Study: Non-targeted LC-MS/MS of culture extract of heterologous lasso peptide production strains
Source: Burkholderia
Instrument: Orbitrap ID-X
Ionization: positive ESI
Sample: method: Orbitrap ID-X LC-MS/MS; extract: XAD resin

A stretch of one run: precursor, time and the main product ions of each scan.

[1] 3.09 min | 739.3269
s above 33% of base peak:
86.0612, 89.1086, 105.0351, 174.0946, 213.1273, 247.1812, 257.0969, 334.2149, 370.1114
m 8-33%:
202.0898

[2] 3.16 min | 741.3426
s above 33% of base peak:
84.0819, 86.0613, 89.1086, 131.0836, 159.0791, 247.1812, 334.2152, 382.1826
m 8-33%:
86.0977, 113.0727

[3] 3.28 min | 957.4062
s above 33% of base peak:
560.2680, 588.2631, 606.2730
m 8-33%:
334.2083, 377.1461
w below 8%:
247.1766, 296.0885, 472.1673, 570.2545, 618.2729

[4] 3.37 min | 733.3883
s above 33% of base peak:
84.0819, 98.0979, 167.1571, 187.1111, 195.1525, 280.1712, 357.1839, 454.2390
m 8-33%:
223.1483, 547.2985

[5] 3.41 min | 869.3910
s above 33% of base peak:
227.1028, 324.1556, 522.2189, 671.3334
m 8-33%:
195.1127, 296.1244, 296.1614, 325.1584, 437.2397, 523.2217

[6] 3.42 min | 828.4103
s above 33% of base peak:
229.1552, 399.2248
m 8-33%:
171.0766, 286.1769, 828.4062
w below 8%:
127.0867, 353.2186

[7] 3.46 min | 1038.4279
s above 33% of base peak:
1006.4039
m 8-33%:
204.0665, 247.1777, 283.1303, 320.1619, 334.2102, 724.2825, 735.4012
w below 8%:
537.3039, 870.3840

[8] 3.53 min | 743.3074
s above 33% of base peak:
159.0944, 285.1295, 302.1560, 415.2277
m 8-33%:
84.0819, 86.0613, 86.0978, 116.0726, 213.1271, 284.1302

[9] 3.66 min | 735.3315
s above 33% of base peak:
84.0819, 86.0612, 89.1086, 144.0469, 314.1196
m 8-33%:
86.0978, 115.0883, 241.1016, 291.2090, 427.1349

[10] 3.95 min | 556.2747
s above 33% of base peak:
459.2268, 556.2805
m 8-33%:
122.0722, 235.1078, 316.1667, 362.1724
w below 8%:
72.0812, 138.0536, 249.0875, 344.1620

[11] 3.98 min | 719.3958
s above 33% of base peak:
86.0977, 217.1377, 255.1133, 273.1250, 374.1750, 457.2137, 475.2238, 570.2999, 588.3118, 719.4049

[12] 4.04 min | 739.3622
s above 33% of base peak:
86.0614, 89.1087, 155.0841, 247.1491, 275.1448, 284.1302, 334.2152, 415.2279
m 8-33%:
202.1265, 406.1703

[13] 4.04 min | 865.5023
s above 33% of base peak:
213.1237, 623.3008
m 8-33%:
326.2081, 534.2941
w below 8%:
116.0704, 183.1477, 334.2081, 465.2312, 560.2636, 588.2674

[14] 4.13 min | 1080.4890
s above 33% of base peak:
489.2361
m 8-33%:
213.1237, 220.0974, 353.2202
w below 8%:
171.0762, 401.1344, 465.2144, 560.0016, 633.2975, 692.0115

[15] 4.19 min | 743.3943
s above 33% of base peak:
213.0907, 284.1296, 397.2161
m 8-33%:
84.0819, 86.0976, 169.0999, 185.0952, 266.1188, 480.2538, 498.2651

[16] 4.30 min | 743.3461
s above 33% of base peak:
86.0983, 398.1311, 511.2168, 529.2283
m 8-33%:
86.0916, 116.0732, 215.1447, 380.1195, 416.1416, 610.2887

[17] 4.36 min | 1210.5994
s above 33% of base peak:
489.2338
m 8-33%:
169.1333, 220.0964, 353.2184, 401.1347, 437.2041, 550.2878, 607.3082
w below 8%:
409.2086, 529.1741

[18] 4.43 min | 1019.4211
s above 33% of base peak:
415.0962, 489.2337, 513.1793, 531.1896
m 8-33%:
220.0965, 353.2175, 397.0851, 401.1349, 443.0908
w below 8%:
495.1690

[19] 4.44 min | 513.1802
s above 33% of base peak:
72.0800, 89.1065, 397.0851, 415.0959
m 8-33%:
332.0215, 495.1682, 513.1797
w below 8%:
84.0800, 314.9956, 386.0693

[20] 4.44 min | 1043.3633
s above 33% of base peak:
415.0964, 513.1797, 531.1902, 955.2620, 1043.3613
m 8-33%:
397.0859, 443.0912, 495.1696, 756.0934, 867.1628

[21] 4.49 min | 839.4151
s above 33% of base peak:
284.1245, 397.2087, 643.3284
m 8-33%:
155.0815, 256.1293, 369.2133, 496.2758
w below 8%:
300.1557, 468.2812, 480.2083

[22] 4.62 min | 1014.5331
s above 33% of base peak:
213.1236, 802.4181, 1014.5317
m 8-33%:
296.1610, 367.2351, 395.2303, 478.2671, 655.3519, 738.4193, 774.4213

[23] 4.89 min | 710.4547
s above 33% of base peak:
89.0615, 133.0889
m 8-33%:
87.0458, 89.0546, 177.1163
w below 8%:
87.0391, 131.0731, 133.0762

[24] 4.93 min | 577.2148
s above 33% of base peak:
84.0807, 364.1502
m 8-33%:
281.0774, 299.0878
w below 8%:
129.1022, 409.1717

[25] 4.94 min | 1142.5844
s above 33% of base peak:
623.3010, 1142.5811
m 8-33%:
334.2091, 442.2598, 767.3415, 1082.5657, 1124.5682
w below 8%:
247.1770, 465.2321, 622.2942

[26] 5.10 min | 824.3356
s above 33% of base peak:
220.0970, 353.2184, 824.3330
m 8-33%:
98.0598, 129.1020, 217.2024, 333.0605, 429.1301, 649.2501, 764.3129

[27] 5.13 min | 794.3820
s above 33% of base peak:
199.0828, 446.2544
m 8-33%:
157.0721, 253.0936, 289.1150, 428.2445, 506.2745, 734.3580, 794.3788
w below 8%:
268.1553

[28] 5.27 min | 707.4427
s above 33% of base peak:
89.0610, 133.0881
m 8-33%:
87.0453, 177.1152
w below 8%:
84.0819, 131.0720

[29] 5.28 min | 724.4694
s above 33% of base peak:
89.0615, 133.0889
m 8-33%:
87.0458, 89.0546, 133.0762, 177.1163
w below 8%:
131.0731

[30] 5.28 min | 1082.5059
s above 33% of base peak:
1082.5067
m 8-33%:
137.0943, 583.3499, 641.3552, 740.4199, 742.3850, 772.3956, 800.3899
w below 8%:
581.3340, 712.3749

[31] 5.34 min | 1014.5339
s above 33% of base peak:
213.1237, 802.4173, 1014.5314
m 8-33%:
296.1616, 395.2304, 478.2669, 542.2650, 655.3499, 738.4198, 774.4220

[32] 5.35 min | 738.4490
s above 33% of base peak:
89.0610, 103.0405
m 8-33%:
87.0453, 133.0881, 147.0676
w below 8%:
117.0564, 131.0723, 177.1151, 235.1225

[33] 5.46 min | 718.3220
s above 33% of base peak:
428.2549, 478.2377, 496.2493
m 8-33%:
98.0621, 154.0896, 268.1616, 332.2309, 374.2430, 488.2770, 640.3068

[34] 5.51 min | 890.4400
s above 33% of base peak:
296.1608
m 8-33%:
322.1400, 829.4218, 873.4103, 890.4367
w below 8%:
769.4005, 855.4012

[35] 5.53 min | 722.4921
s above 33% of base peak:
89.0611, 133.0882
m 8-33%:
87.0454, 177.1154
w below 8%:
101.0614, 103.0769, 147.1040

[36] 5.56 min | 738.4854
s above 33% of base peak:
89.0615, 133.0889
m 8-33%:
87.0459, 89.0546, 147.1049, 177.1163
w below 8%:
101.0618, 103.0775, 131.0732, 133.0762

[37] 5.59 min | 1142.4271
s above 33% of base peak:
581.2073, 582.2097, 583.2062, 584.2077
m 8-33%:
482.1389, 483.1411, 484.1374, 485.1395
w below 8%:
1124.5442

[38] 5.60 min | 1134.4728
s above 33% of base peak:
581.2072, 582.2096
m 8-33%:
482.1387, 483.1413
w below 8%:
424.1365, 442.1468, 443.1499, 577.2800

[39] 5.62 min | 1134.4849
s above 33% of base peak:
581.2070
m 8-33%:
482.1383, 576.2776

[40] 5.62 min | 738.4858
s above 33% of base peak:
89.0610, 133.0881
m 8-33%:
87.0453, 177.1153
w below 8%:
101.0612, 131.0724, 147.1040

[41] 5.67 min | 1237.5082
s above 33% of base peak:
332.2222, 574.2410
m 8-33%:
318.2066, 428.2440, 446.2541, 458.2541, 476.2644, 544.2308, 556.2309, 634.2625

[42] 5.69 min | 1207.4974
s above 33% of base peak:
318.2065, 332.2221, 428.2438, 446.2538, 544.2302
m 8-33%:
378.2284, 410.2333, 488.2638, 506.2733, 604.2516

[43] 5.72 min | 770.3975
s above 33% of base peak:
613.3260, 710.3788, 770.3996
m 8-33%:
235.1197, 379.1636, 640.3366
w below 8%:
291.1467, 503.2536, 595.3168, 692.3640

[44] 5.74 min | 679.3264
s above 33% of base peak:
619.3046, 679.3251
m 8-33%:
144.0470, 549.2628
w below 8%:
98.0594, 158.0627, 200.0734, 208.1327, 288.0896, 462.2479

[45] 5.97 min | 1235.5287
s above 33% of base peak:
316.2278, 558.2463
m 8-33%:
268.1547, 376.2490, 442.2596, 460.2696, 502.2797, 540.2355, 618.2672
w below 8%:
208.1334

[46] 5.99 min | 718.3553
s above 33% of base peak:
165.0687, 183.0796, 658.3461
m 8-33%:
98.0615, 208.1371, 327.1246, 462.2581, 543.2816, 561.2922, 588.3036

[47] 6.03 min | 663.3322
s above 33% of base peak:
144.0476, 605.3125
m 8-33%:
98.0598, 145.0507, 146.0433, 288.0907, 289.0937, 290.0887, 535.2695
w below 8%:
604.3128

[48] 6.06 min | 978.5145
s above 33% of base peak:
210.1488, 311.1969, 424.2817, 587.3437
m 8-33%:
136.0754, 169.0970, 249.1598, 293.1861, 295.0947, 670.3822

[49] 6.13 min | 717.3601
s above 33% of base peak:
294.1032, 625.3240, 685.3463
m 8-33%:
98.0614, 150.0575, 164.0733, 208.1369, 268.1592, 462.2573, 528.2701

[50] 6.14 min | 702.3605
s above 33% of base peak:
165.0697, 183.0809, 527.2889, 642.3555
m 8-33%:
86.0981, 98.0622, 145.1044, 545.2991, 609.3322, 624.3431

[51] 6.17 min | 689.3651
s above 33% of base peak:
179.0572, 280.0818, 629.3276, 689.3589
m 8-33%:
86.0594, 210.1488, 311.1968, 312.2002, 514.2466, 611.3251

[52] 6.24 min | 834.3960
s above 33% of base peak:
251.0986, 710.3675, 770.3889, 788.3980, 834.4053
m 8-33%:
307.1255, 395.1434, 640.3236, 641.3615, 658.3893

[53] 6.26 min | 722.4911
s above 33% of base peak:
89.0610, 133.0880
m 8-33%:
87.0453, 101.0612, 103.0769, 147.1039, 177.1153
w below 8%:
191.1312

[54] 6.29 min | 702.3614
s above 33% of base peak:
165.0687, 183.0796, 642.3514
m 8-33%:
327.1251, 527.2852, 545.2966, 572.3087
w below 8%:
98.0615, 99.0455, 624.3411

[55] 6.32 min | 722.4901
s above 33% of base peak:
89.0609, 133.0880
m 8-33%:
87.0453, 101.0612, 103.0769, 147.1039
w below 8%:
177.1152, 191.1311

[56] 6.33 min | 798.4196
s above 33% of base peak:
116.0703, 136.0754, 279.1340, 280.1181, 423.1764, 442.2590, 502.2789, 798.4152
m 8-33%:
262.1072, 398.2694

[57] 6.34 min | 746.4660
s above 33% of base peak:
86.0982, 284.1681
m 8-33%:
86.0916, 171.0804, 173.1327, 201.1283, 296.2046, 415.2668, 445.3142, 484.2892

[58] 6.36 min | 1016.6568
s above 33% of base peak:
133.0857
m 8-33%:
131.0700, 177.1122, 1016.6597
w below 8%:
101.0594, 129.0908, 147.1014, 175.0965, 191.1276, 221.1387

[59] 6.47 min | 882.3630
s above 33% of base peak:
581.3337, 641.3549, 802.4056
m 8-33%:
784.3947
w below 8%:
511.2915

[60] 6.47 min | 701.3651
s above 33% of base peak:
294.1031, 609.3292, 669.3513
m 8-33%:
98.0615, 150.0574, 164.0733, 206.0850, 268.1595, 512.2740, 539.2858

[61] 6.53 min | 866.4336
s above 33% of base peak:
305.0808, 418.1651, 531.2480
m 8-33%:
176.0378, 241.0823, 277.0860, 390.1704, 644.3314
w below 8%:
372.1591, 400.1537

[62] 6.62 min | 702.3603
s above 33% of base peak:
150.0573, 179.0846, 268.1594, 493.3004, 553.3228
m 8-33%:
98.0615, 152.0731, 154.0888, 208.1369, 642.3516

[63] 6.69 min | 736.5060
s above 33% of base peak:
89.0609, 133.0879
m 8-33%:
87.0452, 101.0611, 103.0768, 147.1038
w below 8%:
177.1151, 191.1309, 205.1470

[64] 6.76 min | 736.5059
s above 33% of base peak:
89.0610, 133.0881
m 8-33%:
87.0453, 101.0612, 103.0769, 147.1040, 191.1312
w below 8%:
177.1153

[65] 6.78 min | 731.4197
s above 33% of base peak:
86.0977, 469.2383
m 8-33%:
173.1315, 183.1161, 201.1270, 259.1337, 400.2165, 487.2491
w below 8%:
287.1298, 582.3255

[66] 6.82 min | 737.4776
s above 33% of base peak:
89.0610, 133.0881
m 8-33%:
87.0453, 177.1152
w below 8%:
90.0644, 101.0612, 103.0769, 131.0724, 134.0915, 147.1040

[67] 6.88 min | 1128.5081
s above 33% of base peak:
316.2289, 443.1784, 503.1983, 531.1949, 532.2016, 591.2172
m 8-33%:
360.1267, 413.1674, 501.1839, 592.2268

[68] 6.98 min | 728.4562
s above 33% of base peak:
86.0977, 256.1703, 284.1663
m 8-33%:
173.1316, 201.1271, 266.1552, 296.2030, 397.2531, 466.2751, 484.2866

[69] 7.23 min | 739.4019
s above 33% of base peak:
316.2353, 679.3976
m 8-33%:
98.0621, 154.0898, 184.1012, 202.1122, 208.1383, 268.1613, 442.2707, 635.4070

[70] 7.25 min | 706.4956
s above 33% of base peak:
89.0610, 133.0881
m 8-33%:
87.0453, 101.0612, 103.0769, 147.1040, 191.1311
w below 8%:
177.1153, 205.1471

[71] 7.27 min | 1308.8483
s above 33% of base peak:
133.0869
m 8-33%:
177.1136, 1308.8564
w below 8%:
117.0917, 127.0762, 129.0920, 131.0712, 147.1025, 175.0981, 221.1404

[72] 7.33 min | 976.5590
s above 33% of base peak:
227.1029, 270.1456, 340.1873, 358.1977, 471.2820, 558.3142, 740.4193
m 8-33%:
173.1286, 201.1235, 401.2408

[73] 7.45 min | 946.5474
s above 33% of base peak:
227.1029, 270.1454, 340.1868, 358.1972, 471.2806, 558.3124
m 8-33%:
173.1288, 201.1238, 330.2029, 740.4153

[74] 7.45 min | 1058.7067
s above 33% of base peak:
133.0869
m 8-33%:
103.0760, 147.1027, 177.1135, 191.1294, 1058.7115
w below 8%:
129.0919, 131.0711, 175.0977, 235.1562

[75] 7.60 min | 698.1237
s above 33% of base peak:
89.0610, 133.0881
m 8-33%:
87.0453, 102.0691, 177.1153
w below 8%:
90.0644, 101.0613, 124.0825, 131.0722, 134.0916

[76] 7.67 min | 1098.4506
s above 33% of base peak:
244.0828, 341.0992, 424.1368, 541.2143
m 8-33%:
180.1384, 206.1177, 240.1055, 272.0779, 285.1096, 313.1045

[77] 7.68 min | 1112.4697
s above 33% of base peak:
424.1370, 512.2411, 541.2148
m 8-33%:
206.1178, 244.0828, 272.0781, 313.1047, 332.2225, 341.0992, 572.2620

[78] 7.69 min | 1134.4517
s above 33% of base peak:
563.1998, 594.2468
m 8-33%:
464.1276, 464.1843, 534.2249

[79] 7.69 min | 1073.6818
s above 33% of base peak:
173.1287, 201.1237, 284.1614, 296.1978, 314.2086, 579.3515, 597.3622, 910.5607, 928.5717, 1073.6783

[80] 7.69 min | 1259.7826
s above 33% of base peak:
1259.7808
m 8-33%:
173.1283, 201.1233, 269.1864, 284.1613, 296.1976, 314.2080, 383.2302, 928.5710, 1041.6545

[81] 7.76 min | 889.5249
s above 33% of base peak:
173.1285, 227.1028, 340.1868, 358.1973, 471.2809
m 8-33%:
201.1235, 270.1453, 330.2027, 532.3334, 558.3129

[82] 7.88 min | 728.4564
s above 33% of base peak:
86.0976, 284.1663, 296.2030
m 8-33%:
89.0610, 173.1315, 201.1269, 314.2134, 397.2534, 466.2752, 579.3616

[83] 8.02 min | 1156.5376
s above 33% of base peak:
316.2275, 371.1548, 431.1759, 501.2165, 545.2081, 546.2141, 605.2296, 606.2347
m 8-33%:
388.1582, 414.1733

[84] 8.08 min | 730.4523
s above 33% of base peak:
86.0976
m 8-33%:
87.0453, 89.0609, 133.0880, 173.1314, 201.1269, 270.1500
w below 8%:
245.1904, 296.2029, 454.2472

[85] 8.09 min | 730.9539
s above 33% of base peak:
86.0976, 87.0453, 89.0609, 133.0880
m 8-33%:
101.0611, 102.0690, 173.1314, 177.1152, 201.1269, 270.1498

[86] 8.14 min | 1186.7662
s above 33% of base peak:
1186.7653
m 8-33%:
173.1284, 201.1232, 284.1611, 296.1975, 314.2082, 597.3613, 710.4442, 728.4542, 1041.6553

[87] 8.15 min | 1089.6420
s above 33% of base peak:
173.1285, 201.1235, 227.1029, 270.1453, 340.1870, 358.1975, 471.2812, 740.4172
m 8-33%:
558.3132, 619.3655

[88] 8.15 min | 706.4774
s above 33% of base peak:
89.0610, 133.0880
m 8-33%:
87.0453, 101.0612, 103.0769, 147.1039, 177.1153
w below 8%:
103.0404, 129.0929, 191.1311

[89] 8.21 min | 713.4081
s above 33% of base peak:
86.0977, 87.0454, 89.0610, 133.0881
m 8-33%:
173.1317, 177.1154, 200.1682, 241.1956, 469.2384, 582.3245

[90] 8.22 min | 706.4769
s above 33% of base peak:
89.0610, 133.0881
m 8-33%:
87.0453, 101.0612, 177.1153
w below 8%:
102.0691, 103.0769, 129.0931, 147.1039, 191.1311

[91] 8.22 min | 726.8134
s above 33% of base peak:
87.0454, 89.0611, 133.0882
m 8-33%:
101.0613, 102.0691, 129.0932, 177.1154
w below 8%:
85.0661, 117.0929, 124.0827

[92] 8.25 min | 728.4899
s above 33% of base peak:
89.0610, 133.0881
m 8-33%:
87.0454, 101.0613, 177.1154
w below 8%:
85.0661, 102.0692, 103.0769, 129.0931, 147.1040

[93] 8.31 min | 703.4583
s above 33% of base peak:
87.0453, 89.0610, 133.0881
m 8-33%:
101.0613, 102.0691, 124.0826, 177.1154
w below 8%:
117.0928, 129.0930, 131.0725

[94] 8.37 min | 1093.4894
s above 33% of base peak:
514.1871, 574.2088
m 8-33%:
318.2063, 372.1263, 426.1714, 460.2667, 470.1954, 513.1823, 515.1911, 575.2125

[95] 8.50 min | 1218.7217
s above 33% of base peak:
173.1285, 201.1235, 243.0981, 270.1455, 356.1820, 374.1935, 487.2767, 732.4504, 756.4144, 887.5078

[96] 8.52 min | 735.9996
s above 33% of base peak:
87.0453, 89.0610, 133.0881
m 8-33%:
101.0612, 129.0931, 147.1040, 177.1152
w below 8%:
90.0643, 102.0691, 103.0769

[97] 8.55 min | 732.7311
s above 33% of base peak:
87.0454, 89.0611, 133.0882
m 8-33%:
101.0613, 102.0691, 177.1154
w below 8%:
117.0930, 124.0827, 129.0931, 131.0725

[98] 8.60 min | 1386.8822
s above 33% of base peak:
1386.8767
m 8-33%:
173.1283, 201.1235, 269.1865, 296.1976, 314.2079, 383.2304, 928.5743, 1041.6565, 1241.7698

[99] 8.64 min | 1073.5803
s above 33% of base peak:
1013.5567
m 8-33%:
133.0857, 208.1332, 268.1548, 316.2278, 332.2224, 622.3230, 638.3183, 953.5370, 995.5461

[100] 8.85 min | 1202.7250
s above 33% of base peak:
173.1285, 201.1236, 227.1030, 340.1877, 358.1982, 471.2831, 740.4216
m 8-33%:
270.1456, 558.3137, 732.4532
